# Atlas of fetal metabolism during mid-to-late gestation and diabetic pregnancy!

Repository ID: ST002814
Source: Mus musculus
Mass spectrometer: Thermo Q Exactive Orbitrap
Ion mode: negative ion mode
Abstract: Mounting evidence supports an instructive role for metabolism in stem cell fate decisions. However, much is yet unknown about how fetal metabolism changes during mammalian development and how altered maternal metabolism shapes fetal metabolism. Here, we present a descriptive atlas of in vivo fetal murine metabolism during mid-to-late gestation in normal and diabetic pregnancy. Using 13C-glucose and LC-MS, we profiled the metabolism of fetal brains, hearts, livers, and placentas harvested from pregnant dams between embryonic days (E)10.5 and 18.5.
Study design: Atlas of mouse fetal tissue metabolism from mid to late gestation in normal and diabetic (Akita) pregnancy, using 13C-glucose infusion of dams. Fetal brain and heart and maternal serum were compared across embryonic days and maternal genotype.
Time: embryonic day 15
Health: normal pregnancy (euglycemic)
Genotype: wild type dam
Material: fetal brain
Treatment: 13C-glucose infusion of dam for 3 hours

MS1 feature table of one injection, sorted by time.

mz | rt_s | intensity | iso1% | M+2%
188.051 | 258 | 1.8e5 | - | -
104.042 | 258 | 8.9e4 | - | -
89.047 | 258 | 6.4e4 | - | -
94.049 | 258 | 6.3e4 | - | -
233.083 | 258 | 5.9e4 | - | -
273.985 | 258 | 5.6e4 | - | -
88.956 | 258 | 4.6e4 | - | -
88.953 | 258 | 4.4e4 | - | -
174.040 | 258 | 4.3e4 | - | -
187.068 | 258 | 4.2e4 | - | -
328.045 | 258 | 4.1e4 | - | -
333.093 | 258 | 3.8e4 | - | -
99.007 | 258 | 3.7e4 | - | -
186.973 | 258 | 3.6e4 | - | -
290.999 | 258 | 2.9e4 | - | -
253.086 | 258 | 2.8e4 | - | -
118.029 | 258 | 2.6e4 | - | -
224.082 | 258 | 2.3e4 | - | -
90.004 | 262 | 2.2e5 | - | -
270.975 | 262 | 1.7e5 | 13 | -
157.012 | 262 | 1.0e5 | - | -
217.034 | 262 | 9.7e4 | - | -
73.028 | 262 | 9.2e4 | - | -
338.036 | 262 | 8.6e4 | - | -
350.108 | 262 | 7.7e4 | - | -
201.057 | 262 | 7.3e4 | - | -
346.118 | 262 | 5.4e4 | - | -
269.979 | 262 | 4.8e4 | - | -
481.192 | 262 | 4.2e4 | - | -
366.962 | 262 | 4.0e4 | - | -
188.060 | 262 | 3.3e4 | - | -
300.110 | 262 | 2.6e4 | - | -
249.149 | 262 | 2.4e4 | - | -
184.931 | 262 | 2.4e4 | - | -
190.079 | 262 | 2.4e4 | - | -
96.983 | 262 | 2.3e4 | - | -
103.027 | 262 | 2.2e4 | - | -
168.057 | 262 | 1.9e4 | - | -
223.038 | 265 | 1.5e5 | - | -
374.156 | 265 | 1.2e5 | 32 | -
291.995 | 265 | 1.2e5 | - | -
287.989 | 265 | 1.1e5 | - | -
279.038 | 265 | 1.0e5 | - | -
192.997 | 265 | 6.1e4 | - | -
145.013 | 265 | 5.1e4 | - | -
149.055 | 265 | 4.8e4 | - | -
211.008 | 265 | 4.6e4 | - | -
173.956 | 265 | 4.5e4 | - | -
172.060 | 265 | 4.3e4 | - | -
390.114 | 265 | 4.2e4 | - | -
191.061 | 265 | 4.2e4 | - | -
154.946 | 265 | 4.2e4 | - | -
281.035 | 265 | 3.5e4 | - | -
358.150 | 265 | 3.2e4 | - | -
110.023 | 265 | 3.1e4 | - | -
324.074 | 265 | 2.7e4 | - | -
257.924 | 265 | 2.5e4 | - | -
278.070 | 265 | 2.4e4 | - | -
226.082 | 268 | 2.0e5 | 12 | -
130.069 | 268 | 1.5e5 | - | -
130.081 | 268 | 9.9e4 | - | -
91.053 | 268 | 8.2e4 | - | -
291.089 | 268 | 7.0e4 | - | -
304.052 | 268 | 6.3e4 | - | -
413.167 | 268 | 5.8e4 | - | -
387.076 | 268 | 5.4e4 | - | -
174.076 | 268 | 4.4e4 | - | -
343.062 | 268 | 3.8e4 | - | -
184.933 | 268 | 3.6e4 | - | -
164.034 | 268 | 2.8e4 | - | -
185.044 | 268 | 1.8e4 | - | -
89.035 | 271 | 1.9e5 | - | -
130.126 | 271 | 1.4e5 | - | -
90.036 | 271 | 1.3e5 | - | -
79.956 | 271 | 7.1e4 | - | -
170.100 | 271 | 5.4e4 | - | -
398.087 | 271 | 4.7e4 | - | -
451.146 | 271 | 4.3e4 | - | -
130.092 | 271 | 3.9e4 | - | -
227.032 | 271 | 3.8e4 | - | -
381.041 | 271 | 3.6e4 | - | -
229.093 | 271 | 3.5e4 | - | -
298.989 | 271 | 3.1e4 | - | -
204.067 | 271 | 3.0e4 | - | -
89.039 | 271 | 3.0e4 | - | -
305.136 | 271 | 2.9e4 | - | -
253.038 | 271 | 2.6e4 | - | -
159.029 | 271 | 2.6e4 | - | -
330.129 | 271 | 2.5e4 | - | -
220.146 | 271 | 2.4e4 | - | -
175.060 | 271 | 2.3e4 | - | -
244.118 | 271 | 2.1e4 | - | -
142.086 | 271 | 2.0e4 | - | -
182.898 | 274 | 9.8e4 | - | -
324.165 | 274 | 9.2e4 | - | -
270.101 | 274 | 9.1e4 | - | -
169.016 | 274 | 7.8e4 | - | -
325.967 | 274 | 6.6e4 | - | -
151.979 | 274 | 6.1e4 | - | -
144.044 | 274 | 3.4e4 | - | -
158.081 | 274 | 3.1e4 | - | -
182.951 | 274 | 2.7e4 | - | -
159.076 | 274 | 1.9e4 | - | -
158.117 | 277 | 2.2e5 | 15 | 27
130.091 | 277 | 1.0e5 | - | -
372.104 | 277 | 8.2e4 | - | -
130.090 | 277 | 6.8e4 | - | -
118.050 | 277 | 5.2e4 | - | -
196.072 | 277 | 4.5e4 | - | -
130.065 | 277 | 4.3e4 | - | -
370.091 | 277 | 4.3e4 | - | -
217.051 | 277 | 4.2e4 | - | -
226.074 | 277 | 3.5e4 | - | -
149.043 | 277 | 3.3e4 | - | -
142.995 | 277 | 2.9e4 | - | -
342.013 | 277 | 2.8e4 | - | -
166.060 | 277 | 2.7e4 | - | -
205.089 | 277 | 2.6e4 | - | -
146.060 | 277 | 2.2e4 | - | -
348.090 | 281 | 8.1e4 | - | -
302.000 | 281 | 6.4e4 | - | -
131.083 | 281 | 5.6e4 | - | -
152.050 | 281 | 5.4e4 | - | -
308.073 | 281 | 5.1e4 | - | -
173.983 | 281 | 3.5e4 | - | -
94.992 | 281 | 2.8e4 | - | -
154.061 | 281 | 2.1e4 | - | -
122.071 | 281 | 1.6e4 | - | -
280.078 | 284 | 1.2e5 | 22 | -
281.098 | 284 | 1.0e5 | - | -
130.081 | 284 | 1.0e5 | - | -
130.082 | 284 | 9.3e4 | - | -
144.974 | 284 | 8.3e4 | - | -
322.113 | 284 | 7.4e4 | - | -
273.076 | 284 | 4.2e4 | - | -
136.006 | 284 | 3.7e4 | - | -
150.016 | 284 | 3.3e4 | - | -
286.090 | 284 | 3.1e4 | - | -
300.119 | 284 | 2.9e4 | - | -
231.098 | 284 | 2.8e4 | - | -
184.951 | 284 | 2.5e4 | - | -
350.097 | 284 | 2.4e4 | - | -
130.094 | 284 | 2.3e4 | - | -
240.143 | 284 | 2.1e4 | - | -
170.081 | 284 | 2.0e4 | - | -
166.046 | 284 | 2.0e4 | - | -
160.948 | 284 | 2.0e4 | - | -
129.999 | 284 | 1.5e4 | - | -
176.055 | 287 | 2.0e5 | 18 | 10
236.004 | 287 | 1.5e5 | - | -
130.070 | 287 | 1.5e5 | - | -
235.953 | 287 | 1.1e5 | - | -
146.965 | 287 | 1.0e5 | - | -
204.114 | 287 | 6.2e4 | - | -
411.126 | 287 | 5.5e4 | - | -
179.065 | 287 | 4.8e4 | - | -
220.118 | 287 | 4.3e4 | - | -
130.106 | 287 | 4.1e4 | - | -
131.044 | 287 | 3.6e4 | - | -
283.088 | 287 | 3.5e4 | - | -
253.031 | 287 | 3.2e4 | - | -
201.112 | 287 | 2.7e4 | - | -
128.018 | 287 | 2.7e4 | - | -
444.198 | 287 | 2.6e4 | - | -
128.072 | 287 | 2.3e4 | - | -
386.119 | 287 | 2.2e4 | - | -
130.102 | 290 | 1.4e5 | - | -
342.122 | 290 | 6.8e4 | - | -
280.085 | 290 | 4.5e4 | - | -
250.067 | 290 | 4.2e4 | - | -
184.987 | 290 | 3.8e4 | - | -
184.097 | 290 | 3.7e4 | - | -
233.020 | 290 | 3.4e4 | - | -
128.050 | 290 | 3.0e4 | - | -
310.129 | 290 | 2.6e4 | - | -
127.996 | 290 | 2.4e4 | - | -
130.076 | 290 | 2.1e4 | - | -
182.048 | 290 | 2.0e4 | - | -
134.972 | 290 | 1.5e4 | - | -
157.015 | 293 | 1.5e5 | - | -
112.022 | 293 | 1.3e5 | - | -
390.133 | 293 | 8.8e4 | - | -
244.031 | 293 | 7.2e4 | - | -
158.019 | 293 | 5.6e4 | - | -
113.025 | 293 | 4.7e4 | - | -
296.073 | 293 | 4.5e4 | - | -
148.024 | 293 | 3.9e4 | - | -
392.112 | 293 | 3.5e4 | - | -
283.133 | 293 | 3.4e4 | - | -
232.025 | 293 | 3.2e4 | - | -
94.989 | 293 | 2.9e4 | - | -
418.182 | 293 | 2.8e4 | - | -
265.122 | 293 | 2.4e4 | - | -
317.100 | 293 | 2.4e4 | - | -
134.081 | 293 | 2.3e4 | - | -
185.092 | 293 | 2.2e4 | - | -
447.208 | 293 | 2.2e4 | - | -
200.002 | 293 | 1.8e4 | - | -
182.980 | 293 | 1.8e4 | - | -
139.050 | 293 | 1.8e4 | - | -
